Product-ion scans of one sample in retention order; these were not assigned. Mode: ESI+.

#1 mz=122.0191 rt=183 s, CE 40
56.965=243, 61.040=129, 84.960=999, 85.963=36, 95.049=37, 97.008=177, 99.003=37, 102.970=264, 105.003=79, 122.019=374

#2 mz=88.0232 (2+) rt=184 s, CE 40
56.965=999, 58.505=48, 67.510=339, 76.515=464, 77.013=21, 79.018=74, 85.521=110, 88.023=102

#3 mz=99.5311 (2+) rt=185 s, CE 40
55.018=34, 56.965=999, 58.505=84, 67.510=403, 71.049=36, 72.044=92, 76.515=654, 77.017=31, 78.997=34, 79.018=235, 83.013=35, 85.521=164, 86.018=20, 88.023=297, 97.008=236, 97.028=22

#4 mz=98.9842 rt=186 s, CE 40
56.965=999, 70.013=39, 71.049=42, 72.044=49, 78.997=53, 79.018=205, 88.023=302, 97.008=235, 97.029=33, 98.984=664

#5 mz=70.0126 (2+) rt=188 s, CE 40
56.965=999, 58.505=36, 67.510=336, 76.515=551, 85.520=42

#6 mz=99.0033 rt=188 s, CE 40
56.965=999, 58.029=35, 60.987=35, 70.013=21, 71.049=47, 72.044=47, 78.997=70, 79.018=272, 88.023=281, 97.008=276, 97.028=21, 99.003=172

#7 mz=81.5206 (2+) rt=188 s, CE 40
56.965=999, 58.505=59, 60.958=175, 67.510=467, 69.507=65, 74.975=36, 76.515=569, 78.512=118, 85.520=90

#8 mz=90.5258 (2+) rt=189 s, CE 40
56.965=999, 58.505=68, 67.510=460, 76.515=533, 79.018=81, 85.520=103, 88.023=128

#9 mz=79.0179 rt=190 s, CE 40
56.965=999, 58.505=53, 67.510=425, 76.515=421

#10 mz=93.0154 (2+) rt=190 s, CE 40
55.061=42, 56.965=999, 57.034=90, 59.751=42, 60.502=56, 60.958=924, 64.955=58, 67.510=66, 69.507=466, 75.026=173, 76.515=64, 78.512=757, 81.014=60, 82.005=70, 84.960=484, 87.517=99, 91.011=82, 102.970=90, 115.893=42, 120.981=43, 147.194=40, 150.130=42

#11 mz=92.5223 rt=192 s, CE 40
56.965=910, 57.034=78, 58.961=93, 60.958=999, 63.063=35, 64.955=34, 65.034=34, 73.051=36, 75.026=65, 81.000=47, 84.960=294, 90.020=132

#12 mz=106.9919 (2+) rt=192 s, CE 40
54.012=22, 56.965=100, 60.706=30, 60.958=94, 71.743=26, 71.929=50, 75.199=25, 78.997=49, 79.054=168, 88.953=260, 97.008=999, 124.015=33, 125.011=87, 125.960=30, 163.472=25, 164.810=22, 166.507=25

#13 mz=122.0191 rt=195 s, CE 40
56.965=255, 61.040=128, 78.997=32, 79.018=82, 84.960=999, 88.023=87, 97.008=175, 99.003=30, 102.970=244, 105.003=64, 122.019=291

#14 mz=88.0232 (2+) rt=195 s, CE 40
56.965=999, 58.505=43, 60.045=26, 67.510=323, 76.515=435, 79.018=70, 85.520=99, 86.018=22, 88.023=116

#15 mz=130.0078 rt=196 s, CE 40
55.055=46, 55.062=21, 56.050=21, 56.965=276, 71.049=25, 83.049=34, 83.085=22, 84.081=28, 84.960=999, 85.029=38, 85.065=51, 88.953=113, 97.008=389, 102.022=25, 102.970=248, 107.001=48, 116.987=20, 120.024=37, 120.981=146

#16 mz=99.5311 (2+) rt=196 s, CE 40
56.965=999, 58.505=62, 67.510=423, 71.049=38, 72.045=90, 76.515=590, 78.997=35, 79.018=228, 85.521=180, 88.023=388, 97.008=189, 97.029=46

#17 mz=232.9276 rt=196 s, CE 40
56.965=291, 68.998=130, 83.979=162, 84.960=999, 85.984=153, 176.938=262

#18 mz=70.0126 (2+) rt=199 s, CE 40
53.478=28, 56.965=999, 58.505=33, 67.510=411, 76.515=525, 81.610=26, 85.520=58, 87.230=28, 100.392=26, 108.373=24, 110.342=26

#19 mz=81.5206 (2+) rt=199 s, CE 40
56.965=999, 58.505=39, 60.958=174, 67.510=320, 69.506=53, 74.975=21, 76.515=506, 78.512=114, 85.521=119, 97.008=36

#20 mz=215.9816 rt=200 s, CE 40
50.184=582, 75.716=662, 161.599=566, 188.924=999, 208.352=614

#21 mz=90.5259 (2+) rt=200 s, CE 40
56.965=999, 58.505=59, 67.510=396, 76.515=546, 79.018=84, 85.521=91, 88.023=98

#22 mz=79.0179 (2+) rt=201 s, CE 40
56.965=999, 58.505=63, 67.510=398, 76.515=412, 85.521=64, 88.023=22

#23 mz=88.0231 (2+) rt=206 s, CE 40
56.965=999, 58.505=47, 60.045=24, 67.510=337, 70.065=27, 74.975=25, 76.515=532, 77.013=22, 79.018=60, 85.521=107, 88.023=98

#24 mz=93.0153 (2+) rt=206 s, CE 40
50.312=36, 56.868=45, 56.965=830, 57.034=99, 58.029=46, 60.958=999, 69.506=359, 75.026=62, 75.755=44, 76.515=72, 78.512=712, 82.005=47, 84.960=430, 87.517=51, 89.456=52, 90.020=173, 95.049=46, 102.970=50, 120.981=51, 140.978=35, 148.696=37

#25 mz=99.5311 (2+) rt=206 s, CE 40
56.965=999, 58.505=80, 67.510=428, 71.049=56, 72.044=98, 76.515=594, 77.013=21, 78.997=42, 79.018=260, 85.521=201, 88.023=402, 97.008=185, 97.029=37

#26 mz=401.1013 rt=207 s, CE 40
81.219=889, 116.872=999, 136.554=978, 244.948=904

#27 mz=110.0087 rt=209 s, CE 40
56.965=999, 79.018=446, 88.023=615, 96.028=80, 97.008=82, 105.004=101

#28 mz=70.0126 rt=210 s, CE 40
56.965=999, 58.505=31, 67.510=383

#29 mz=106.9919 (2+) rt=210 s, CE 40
52.995=25, 56.965=140, 58.728=26, 60.958=68, 78.997=45, 79.054=233, 87.993=49, 88.953=348, 90.195=26, 94.613=27, 97.008=999, 112.331=24, 125.011=42, 125.962=38, 146.256=30, 182.325=28, 193.234=27

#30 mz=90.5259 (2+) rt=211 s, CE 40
56.965=999, 58.505=85, 67.510=468, 76.515=507, 79.018=82, 85.521=64, 88.023=111

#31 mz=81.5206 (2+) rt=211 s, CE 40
56.965=999, 58.505=56, 60.958=147, 67.510=394, 69.506=76, 76.515=447, 78.512=72, 85.521=63, 88.023=38

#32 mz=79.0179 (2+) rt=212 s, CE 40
56.965=999, 58.505=50, 67.510=412, 76.515=393, 79.018=22, 85.520=61, 88.023=22

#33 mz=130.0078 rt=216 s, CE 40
55.054=33, 56.965=326, 60.958=25, 71.049=20, 71.930=33, 74.024=45, 78.997=33, 83.049=20, 84.044=41, 84.081=26, 84.960=999, 85.029=36, 85.065=27, 88.953=126, 97.008=391, 102.022=22, 102.970=281, 107.001=37, 120.024=81, 120.981=152, 125.961=29

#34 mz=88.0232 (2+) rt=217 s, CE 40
56.965=999, 58.505=75, 67.510=398, 74.976=24, 76.515=501, 79.018=66, 85.521=116, 86.018=20, 88.023=109

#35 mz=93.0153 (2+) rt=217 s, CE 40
53.510=42, 55.160=47, 56.965=999, 57.034=64, 60.958=890, 67.510=51, 69.507=428, 75.026=91, 76.515=98, 76.693=39, 76.979=43, 78.512=450, 84.960=478, 90.019=54, 91.010=173, 102.970=179, 110.809=41

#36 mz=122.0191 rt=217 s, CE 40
56.965=250, 61.040=152, 78.997=32, 79.018=49, 84.960=999, 88.023=78, 95.049=31, 97.008=165, 102.970=258, 105.003=61, 122.019=381

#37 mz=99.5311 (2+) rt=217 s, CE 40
56.965=999, 58.505=66, 67.510=401, 71.049=41, 72.044=95, 76.515=701, 77.013=33, 78.997=44, 79.018=215, 85.521=171, 86.018=35, 88.023=366, 97.008=195, 97.028=40

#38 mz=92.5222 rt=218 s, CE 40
56.965=798, 57.034=80, 58.961=78, 60.958=999, 62.990=36, 64.955=39, 75.026=164, 81.014=116, 84.959=263, 90.019=56, 91.010=40

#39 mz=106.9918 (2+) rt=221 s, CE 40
56.965=112, 59.317=25, 60.958=134, 63.648=25, 66.379=27, 71.930=39, 73.428=26, 74.880=26, 78.997=55, 79.054=192, 82.517=27, 88.953=304, 88.990=32, 97.008=999, 108.557=25, 110.084=24, 118.595=24, 125.012=54, 125.961=33, 185.545=26

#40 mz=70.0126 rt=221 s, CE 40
56.965=999, 58.505=77, 67.510=372

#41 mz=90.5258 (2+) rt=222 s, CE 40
56.965=999, 58.505=68, 67.510=414, 74.975=23, 76.515=532, 79.018=83, 85.520=88, 88.023=118

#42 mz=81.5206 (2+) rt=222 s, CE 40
56.965=999, 58.505=99, 60.958=165, 67.510=426, 69.507=58, 76.515=451, 78.512=93, 85.521=93

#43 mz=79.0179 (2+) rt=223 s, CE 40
56.965=999, 58.505=55, 67.510=405, 76.515=409, 85.521=58

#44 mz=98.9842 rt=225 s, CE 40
56.965=999, 71.049=41, 72.044=37, 78.997=43, 79.018=215, 88.023=289, 97.008=262, 97.028=37, 98.984=579

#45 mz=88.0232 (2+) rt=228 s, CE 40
56.965=999, 58.505=55, 67.510=323, 70.065=26, 76.515=497, 79.018=70, 85.521=113, 88.023=96

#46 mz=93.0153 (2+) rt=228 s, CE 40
56.965=999, 57.034=108, 58.120=43, 60.958=850, 61.241=42, 61.855=46, 63.205=40, 67.654=48, 69.507=399, 75.026=239, 76.515=47, 76.979=45, 78.512=473, 81.000=51, 81.015=56, 81.023=46, 84.649=41, 84.960=480, 87.517=73, 90.020=109, 102.970=110, 157.447=45

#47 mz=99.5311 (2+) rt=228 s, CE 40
56.965=999, 58.505=80, 67.510=431, 70.012=21, 71.049=37, 72.044=73, 76.515=595, 77.013=20, 79.018=251, 85.520=134, 86.018=31, 88.023=373, 97.008=219, 97.028=69

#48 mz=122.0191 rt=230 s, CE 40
56.965=216, 61.040=131, 78.997=34, 84.960=999, 85.963=29, 95.049=29, 97.008=170, 99.003=27, 102.970=247, 105.003=69, 122.019=326

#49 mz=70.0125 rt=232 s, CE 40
56.965=999, 67.510=318

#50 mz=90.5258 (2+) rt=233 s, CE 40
56.965=999, 58.505=70, 67.510=420, 76.515=575, 79.018=84, 85.520=95, 88.023=129

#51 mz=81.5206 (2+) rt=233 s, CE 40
56.965=999, 58.505=43, 60.958=177, 67.510=454, 69.507=71, 76.515=504, 78.512=103, 85.521=62

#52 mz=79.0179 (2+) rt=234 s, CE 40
56.965=999, 58.505=67, 67.510=425, 74.975=22, 76.515=436, 85.521=57, 88.023=23, 97.008=20

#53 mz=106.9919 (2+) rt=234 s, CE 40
56.965=117, 59.506=29, 60.889=26, 60.958=126, 61.028=26, 62.171=30, 66.919=26, 70.996=28, 71.929=28, 75.799=27, 77.695=26, 78.477=26, 78.997=102, 79.054=193, 87.335=28, 88.389=27, 88.953=295, 88.985=30, 97.008=999, 124.015=36, 125.012=62, 125.961=54

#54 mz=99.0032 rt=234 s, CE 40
56.965=999, 70.012=27, 71.049=49, 72.044=31, 78.997=59, 79.018=262, 88.023=295, 97.008=286, 97.029=31, 99.003=195

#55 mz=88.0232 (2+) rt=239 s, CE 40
56.965=999, 58.505=47, 67.510=380, 70.065=24, 76.515=470, 79.018=58, 85.521=125, 88.023=94

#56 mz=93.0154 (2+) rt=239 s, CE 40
56.965=878, 57.034=73, 60.958=999, 62.990=76, 67.510=59, 69.507=454, 73.397=44, 75.026=190, 78.512=447, 81.014=76, 82.005=54, 84.960=550, 87.517=61, 90.020=62, 91.010=73, 102.970=113, 112.382=46

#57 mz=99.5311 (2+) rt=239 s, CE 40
56.965=999, 58.505=50, 67.510=448, 70.013=38, 71.049=21, 72.044=80, 76.515=651, 78.997=40, 79.018=281, 82.029=20, 85.520=143, 88.023=377, 97.008=186

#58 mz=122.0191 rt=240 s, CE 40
56.965=218, 61.040=123, 78.997=36, 84.960=999, 95.049=25, 97.008=110, 102.970=240, 105.003=50, 122.019=302

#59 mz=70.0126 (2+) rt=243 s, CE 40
56.965=999, 58.505=26, 58.962=21, 63.717=22, 67.510=331, 76.515=469, 85.520=47

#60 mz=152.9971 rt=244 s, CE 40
55.935=50, 70.995=21, 71.929=29, 72.937=41, 78.997=98, 88.953=43, 90.948=88, 97.008=999, 106.963=26, 106.992=34, 125.002=369, 125.961=46, 128.979=25, 135.945=26

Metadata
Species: Canis lupus familiaris
Instrument: Thermo Q Exactive Orbitrap
Run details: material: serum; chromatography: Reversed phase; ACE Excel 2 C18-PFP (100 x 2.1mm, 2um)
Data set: Canine Diabetes - Preliminary Evaluation of Testing Methods
